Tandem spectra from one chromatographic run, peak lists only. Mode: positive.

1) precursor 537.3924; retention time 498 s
537.391 | 100; 282.263 | 11; 184.961 | 8; 162.029 | 4; 369.204 | 4; 176.045 | 3; 176.012 | 3; 311.286 | 3; 256.251 | 3; 535.328 | 3; 281.283 | 2; 299.293 | 2; 218.063 | 2; 193.063 | 2; 408.784 | 2; 283.250 | 2; 277.129 | 2; 481.230 | 2

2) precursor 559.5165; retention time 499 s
559.515 | 100; 557.438 | 8; 184.961 | 7; 557.497 | 6; 176.047 | 5; 234.051 | 4; 122.071 | 4; 184.869 | 3; 242.922 | 3; 346.959 | 3; 557.293 | 3

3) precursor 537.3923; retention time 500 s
537.391 | 100; 282.268 | 5; 184.961 | 4; 256.249 | 3; 176.044 | 3; 283.259 | 2; 311.280 | 2; 535.308 | 2; 281.279 | 2; 176.011 | 1; 295.139 | 1; 218.059 | 1; 284.282 | 1; 235.083 | 1; 122.071 | 1; 341.197 | 1; 299.289 | 1; 369.196 | 1

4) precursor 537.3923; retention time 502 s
537.393 | 100; 282.268 | 6; 184.962 | 5; 256.251 | 4; 311.284 | 4; 175.016 | 3; 176.044 | 3; 242.922 | 2; 535.312 | 2; 283.258 | 2; 123.017 | 2; 176.010 | 2; 133.997 | 2; 262.239 | 2; 369.201 | 2; 265.077 | 2; 300.297 | 2; 162.027 | 2

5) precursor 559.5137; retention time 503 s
559.515 | 100; 557.497 | 17; 557.432 | 11; 162.026 | 5; 176.049 | 3; 557.359 | 2; 184.964 | 2

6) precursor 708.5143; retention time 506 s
551.326 | 100; 607.390 | 96; 663.452 | 65; 495.263 | 62; 608.393 | 52; 552.330 | 40; 664.455 | 29; 496.268 | 28; 665.460 | 16; 439.199 | 16; 497.269 | 10; 553.332 | 9; 609.401 | 8; 446.344 | 6; 554.335 | 5; 705.506 | 5; 208.096 | 4; 674.616 | 4

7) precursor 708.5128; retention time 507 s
607.392 | 100; 551.327 | 93; 663.454 | 76; 495.264 | 75; 608.392 | 45; 664.458 | 38; 496.266 | 32; 552.331 | 31; 553.332 | 12; 609.397 | 12; 439.195 | 10; 665.462 | 9; 708.511 | 7; 440.201 | 6; 184.961 | 4; 176.008 | 3; 446.336 | 3; 705.462 | 3

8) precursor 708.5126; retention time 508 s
607.390 | 100; 551.327 | 88; 495.263 | 85; 663.455 | 84; 608.394 | 43; 552.333 | 37; 664.456 | 35; 496.267 | 22; 439.198 | 11; 609.395 | 9; 553.336 | 8; 665.465 | 7; 440.201 | 6; 497.266 | 5; 708.504 | 4; 474.371 | 3; 674.610 | 2; 705.483 | 2

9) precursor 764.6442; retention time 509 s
764.642 | 100; 762.627 | 86; 101.044 | 64; 500.390 | 49; 761.612 | 40; 498.375 | 21; 236.132 | 19; 674.543 | 19; 502.405 | 16; 501.392 | 14; 499.379 | 10; 675.549 | 9; 482.379 | 8; 480.366 | 7; 673.539 | 7; 104.080 | 7; 575.495 | 5; 144.079 | 5

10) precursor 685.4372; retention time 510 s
685.437 | 100; 683.435 | 2

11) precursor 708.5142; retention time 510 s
607.391 | 100; 551.327 | 89; 495.263 | 84; 663.455 | 79; 608.393 | 46; 552.330 | 45; 664.459 | 38; 496.264 | 24; 439.198 | 16; 665.464 | 10; 609.398 | 9; 553.333 | 8; 497.267 | 7; 440.200 | 5; 708.514 | 4; 610.396 | 3

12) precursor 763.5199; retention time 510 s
101.043 | 100; 760.609 | 78; 500.393 | 73; 673.543 | 50; 498.376 | 42; 761.616 | 36; 674.539 | 27; 236.134 | 20; 482.379 | 19; 502.406 | 18; 501.395 | 14; 499.374 | 12; 480.359 | 12; 686.573 | 9; 575.501 | 8; 503.413 | 8; 675.552 | 8; 104.080 | 8

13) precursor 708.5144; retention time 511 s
551.327 | 100; 607.390 | 92; 495.263 | 89; 663.454 | 62; 608.393 | 42; 664.459 | 35; 552.331 | 33; 496.266 | 31; 439.197 | 17; 553.336 | 11; 665.463 | 8; 609.398 | 7; 497.269 | 4; 440.199 | 3; 705.519 | 2

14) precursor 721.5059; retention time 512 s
685.438 | 100; 718.451 | 20; 495.262 | 14; 719.461 | 13; 551.330 | 11; 623.503 | 10; 601.515 | 10; 686.439 | 10; 607.388 | 9; 460.360 | 9; 621.486 | 9; 608.399 | 7; 622.482 | 7; 663.459 | 6; 552.331 | 5; 599.505 | 5; 664.456 | 5; 120.943 | 5

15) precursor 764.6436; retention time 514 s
764.644 | 100; 762.627 | 80; 500.395 | 43; 761.612 | 35; 674.542 | 23; 236.134 | 21; 498.378 | 19; 101.043 | 14; 499.378 | 11; 502.403 | 10; 501.396 | 8; 673.538 | 8; 675.551 | 7; 482.377 | 7; 687.577 | 5; 480.371 | 4; 484.388 | 4; 575.501 | 4

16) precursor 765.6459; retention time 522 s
762.628 | 100; 500.392 | 88; 765.647 | 78; 763.632 | 52; 502.408 | 28; 236.133 | 24; 501.394 | 19; 498.374 | 18; 482.380 | 14; 101.043 | 9; 503.414 | 9; 499.374 | 8; 480.365 | 7; 675.543 | 7; 559.523 | 5; 560.514 | 5; 237.138 | 5; 483.375 | 4

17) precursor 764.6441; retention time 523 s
764.643 | 100; 762.627 | 67; 500.392 | 43; 761.613 | 33; 236.134 | 22; 498.373 | 17; 674.541 | 13; 501.392 | 13; 502.405 | 13; 482.379 | 9; 499.380 | 9; 559.514 | 9; 675.550 | 6; 760.611 | 6; 101.044 | 5; 687.573 | 5; 673.543 | 4; 503.407 | 4

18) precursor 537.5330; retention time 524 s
282.266 | 100; 283.270 | 22; 299.293 | 20; 281.283 | 11; 300.298 | 5; 537.531 | 4; 184.961 | 3; 284.274 | 2

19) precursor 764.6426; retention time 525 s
764.641 | 100; 762.626 | 63; 500.390 | 40; 761.614 | 32; 674.540 | 23; 236.133 | 18; 498.380 | 15; 502.404 | 12; 501.397 | 11; 499.378 | 9; 482.377 | 9; 503.408 | 7; 675.535 | 6; 673.537 | 5; 559.514 | 5; 101.044 | 4; 480.364 | 4; 687.579 | 4

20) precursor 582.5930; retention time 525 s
282.266 | 100; 299.294 | 37; 281.283 | 23; 283.272 | 19; 537.535 | 16; 300.299 | 9; 538.535 | 9; 184.961 | 4; 346.965 | 3; 197.061 | 3; 162.031 | 2; 539.534 | 2; 580.316 | 2

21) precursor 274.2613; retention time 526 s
274.260 | 100; 256.248 | 15; 88.047 | 10; 231.103 | 6; 178.058 | 5; 254.231 | 5; 133.907 | 4; 105.045 | 4

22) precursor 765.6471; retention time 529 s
762.625 | 100; 765.644 | 79; 500.391 | 73; 763.628 | 43; 502.405 | 32; 236.132 | 28; 498.376 | 25; 501.399 | 16; 675.546 | 13; 482.377 | 11; 499.376 | 11; 101.042 | 8; 674.540 | 7; 480.360 | 6; 194.982 | 5; 503.411 | 5; 237.135 | 3; 484.404 | 3

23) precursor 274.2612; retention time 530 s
274.260 | 100; 256.248 | 19; 88.045 | 9; 102.062 | 8; 184.957 | 6; 105.042 | 4

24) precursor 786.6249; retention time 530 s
184.053 | 100; 699.555 | 69; 786.622 | 59; 697.540 | 39; 784.609 | 36; 700.561 | 28; 526.407 | 17; 696.523 | 17; 698.542 | 16; 739.433 | 15; 783.592 | 15; 236.134 | 12; 185.057 | 9; 712.597 | 8; 124.064 | 8; 86.068 | 8; 417.288 | 7; 710.579 | 7

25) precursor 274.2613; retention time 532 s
274.262 | 100; 256.248 | 21; 257.251 | 8; 88.049 | 8; 230.119 | 7; 162.028 | 7; 117.043 | 6; 184.963 | 6; 100.049 | 5; 204.078 | 5; 106.058 | 5; 203.065 | 5

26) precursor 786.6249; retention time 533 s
184.054 | 100; 699.554 | 55; 786.628 | 50; 697.541 | 35; 784.613 | 33; 700.561 | 26; 526.406 | 20; 739.436 | 18; 696.531 | 16; 783.590 | 12; 698.541 | 11; 712.590 | 10; 498.372 | 10; 185.058 | 7; 236.134 | 6; 701.566 | 6; 527.406 | 5; 508.395 | 5

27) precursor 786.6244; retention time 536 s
184.053 | 100; 699.552 | 57; 786.624 | 49; 784.607 | 32; 697.538 | 20; 700.554 | 18; 698.546 | 18; 526.408 | 17; 739.428 | 13; 696.529 | 11; 783.609 | 11; 701.560 | 8; 740.430 | 7; 712.580 | 7; 185.056 | 6; 498.376 | 6; 236.131 | 6; 176.044 | 5

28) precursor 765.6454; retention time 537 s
762.628 | 100; 765.647 | 88; 500.390 | 75; 763.632 | 51; 502.406 | 33; 498.373 | 26; 501.394 | 25; 236.133 | 18; 482.379 | 15; 101.043 | 10; 499.379 | 9; 503.405 | 8; 484.399 | 8; 675.540 | 8; 480.365 | 7; 483.377 | 6; 237.134 | 5; 144.079 | 4

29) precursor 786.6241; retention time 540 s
184.054 | 100; 699.555 | 42; 786.623 | 38; 784.606 | 27; 700.556 | 24; 697.536 | 17; 739.430 | 12; 526.409 | 11; 783.601 | 10; 696.530 | 10; 698.542 | 8; 701.559 | 7; 695.520 | 7; 185.059 | 7; 417.290 | 5; 498.374 | 5; 713.593 | 5; 710.567 | 4

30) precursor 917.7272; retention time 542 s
917.726 | 100; 637.477 | 7; 319.216 | 6; 638.489 | 4; 176.048 | 4; 597.484 | 3; 162.028 | 3; 721.483 | 3; 621.501 | 3; 248.071 | 3; 780.549 | 2; 915.695 | 2; 782.602 | 2; 739.430 | 2; 767.456 | 2

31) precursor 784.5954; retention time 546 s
184.054 | 100; 699.555 | 13; 784.599 | 11; 695.525 | 11; 782.592 | 7; 700.551 | 7; 697.533 | 7; 739.432 | 6; 207.980 | 5; 696.529 | 5; 185.057 | 5; 698.544 | 4; 781.553 | 4; 526.408 | 3; 498.374 | 2

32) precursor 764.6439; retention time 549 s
764.642 | 100; 762.625 | 63; 500.390 | 48; 761.616 | 47; 576.505 | 19; 236.134 | 18; 502.407 | 18; 498.374 | 17; 501.395 | 15; 499.380 | 12; 577.516 | 10; 674.544 | 10; 482.377 | 8; 575.503 | 6; 163.987 | 5; 503.406 | 5; 194.983 | 4; 760.610 | 4

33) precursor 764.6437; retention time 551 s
764.643 | 100; 762.626 | 59; 761.614 | 44; 500.391 | 38; 576.505 | 38; 498.376 | 21; 577.512 | 20; 236.135 | 16; 502.406 | 13; 501.399 | 9; 499.384 | 9; 482.381 | 8; 575.501 | 8; 674.545 | 7; 163.988 | 7; 194.983 | 5; 578.522 | 5; 480.362 | 5

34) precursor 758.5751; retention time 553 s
184.054 | 100; 575.502 | 82; 576.507 | 33; 498.376 | 17; 577.514 | 9; 758.580 | 9; 673.540 | 8; 236.134 | 6; 313.262 | 5; 500.391 | 5; 185.057 | 5; 239.220 | 5; 350.260 | 5; 263.222 | 5; 499.381 | 4; 671.526 | 4; 480.366 | 4; 337.265 | 3

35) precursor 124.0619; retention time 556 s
124.062 | 100; 83.030 | 26; 122.072 | 12; 107.034 | 8; 78.003 | 5; 106.039 | 5; 81.027 | 4; 80.021 | 3; 95.033 | 3

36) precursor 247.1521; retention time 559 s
124.062 | 100; 148.064 | 25; 165.093 | 10; 107.034 | 7; 83.031 | 5; 125.064 | 3; 149.067 | 3; 189.095 | 2

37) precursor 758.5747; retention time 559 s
184.054 | 100; 575.503 | 39; 576.506 | 14; 758.572 | 7; 577.516 | 6; 185.058 | 6; 498.378 | 5; 124.974 | 3; 673.536 | 3; 263.222 | 2; 350.259 | 2; 500.391 | 2

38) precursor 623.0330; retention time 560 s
540.003 | 100; 623.031 | 96; 477.987 | 33; 558.015 | 29; 393.962 | 22; 475.988 | 19; 455.985 | 18; 415.967 | 13; 541.008 | 11; 413.973 | 10; 331.942 | 8; 351.950 | 7; 457.979 | 6; 289.930 | 5; 333.939 | 5; 290.915 | 5

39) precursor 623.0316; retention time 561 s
623.033 | 100; 540.004 | 85; 477.986 | 29; 558.015 | 26; 455.983 | 16; 475.990 | 15; 393.965 | 15; 413.971 | 11; 415.968 | 10; 541.005 | 9; 331.943 | 8; 351.949 | 6; 457.977 | 5; 353.946 | 5; 329.946 | 4; 289.933 | 4

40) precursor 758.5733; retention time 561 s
184.054 | 100; 575.502 | 40; 576.506 | 14; 758.571 | 8; 577.514 | 7; 185.058 | 5; 498.376 | 5; 500.385 | 3; 239.218 | 3; 124.973 | 2; 578.520 | 2

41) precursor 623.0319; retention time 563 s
623.032 | 100; 540.004 | 84; 477.984 | 28; 558.015 | 23; 475.988 | 17; 393.964 | 14; 455.985 | 12; 413.973 | 8; 541.008 | 8; 415.969 | 8; 331.945 | 6; 351.954 | 6; 478.978 | 4

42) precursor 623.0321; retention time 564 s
623.032 | 100; 540.003 | 79; 477.985 | 30; 558.016 | 27; 475.990 | 19; 393.964 | 16; 455.984 | 14; 331.944 | 12; 415.966 | 9; 541.006 | 9; 413.968 | 8; 351.949 | 7; 353.948 | 5; 289.930 | 5; 395.958 | 5; 457.977 | 4; 269.922 | 4

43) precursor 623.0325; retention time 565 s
623.032 | 100; 540.003 | 84; 477.985 | 34; 558.014 | 25; 393.963 | 18; 475.990 | 18; 455.982 | 17; 413.972 | 12; 415.966 | 10; 331.945 | 9; 541.006 | 8; 289.932 | 6; 351.951 | 6; 353.948 | 5; 457.979 | 5; 478.983 | 4; 291.926 | 4

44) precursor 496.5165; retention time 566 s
408.415 | 100; 479.489 | 40; 496.516 | 35; 409.416 | 34; 406.397 | 19; 480.495 | 14; 477.475 | 9; 494.499 | 9; 407.405 | 8; 425.441 | 8; 72.049 | 4; 236.133 | 4; 410.417 | 3; 426.441 | 3; 478.476 | 3; 481.492 | 2

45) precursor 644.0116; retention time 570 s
644.010 | 100; 302.257 | 10; 602.045 | 6; 386.841 | 5; 517.752 | 5; 556.258 | 5

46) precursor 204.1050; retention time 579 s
132.945 | 100; 158.096 | 71; 116.949 | 67; 150.959 | 42; 114.932 | 40; 98.068 | 36; 142.943 | 22; 84.930 | 19; 98.957 | 15; 133.927 | 13; 97.940 | 13; 113.937 | 11; 115.918 | 11; 71.920 | 10; 97.906 | 9; 89.936 | 7; 105.039 | 7; 133.947 | 7

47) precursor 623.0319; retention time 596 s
623.032 | 100; 540.004 | 91; 477.986 | 35; 558.015 | 32; 475.989 | 23; 393.963 | 21; 455.983 | 17; 415.967 | 12; 413.971 | 12; 331.943 | 9; 541.005 | 8; 351.950 | 8; 289.932 | 7; 478.983 | 5; 457.979 | 5; 395.960 | 4; 353.947 | 4; 373.959 | 4

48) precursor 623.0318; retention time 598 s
540.005 | 100; 623.032 | 94; 477.985 | 38; 558.016 | 31; 475.990 | 23; 393.964 | 23; 455.981 | 20; 413.972 | 14; 415.967 | 12; 331.945 | 9; 541.006 | 9; 351.951 | 9; 457.978 | 7; 289.931 | 7; 353.947 | 5; 478.985 | 5; 269.925 | 4; 290.914 | 4

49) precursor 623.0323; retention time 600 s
623.031 | 100; 540.004 | 80; 477.985 | 34; 558.016 | 26; 475.990 | 19; 455.984 | 18; 393.964 | 16; 415.965 | 13; 413.970 | 11; 331.943 | 9; 541.007 | 9; 351.950 | 8; 457.980 | 6; 289.931 | 5; 287.937 | 4; 290.915 | 4

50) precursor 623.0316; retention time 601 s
623.031 | 100; 540.004 | 85; 477.985 | 33; 558.015 | 25; 455.983 | 19; 393.963 | 19; 475.988 | 19; 413.970 | 13; 415.966 | 12; 331.945 | 9; 541.007 | 8; 351.951 | 7; 289.932 | 6; 457.981 | 5; 395.958 | 4

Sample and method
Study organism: Several mushrooms species
Mass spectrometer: impact HD
Extract: methanol
Setting: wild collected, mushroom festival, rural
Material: mushroom fruiting body tissue
Study: Mount Pisgah Mushrooms 2019 Samples
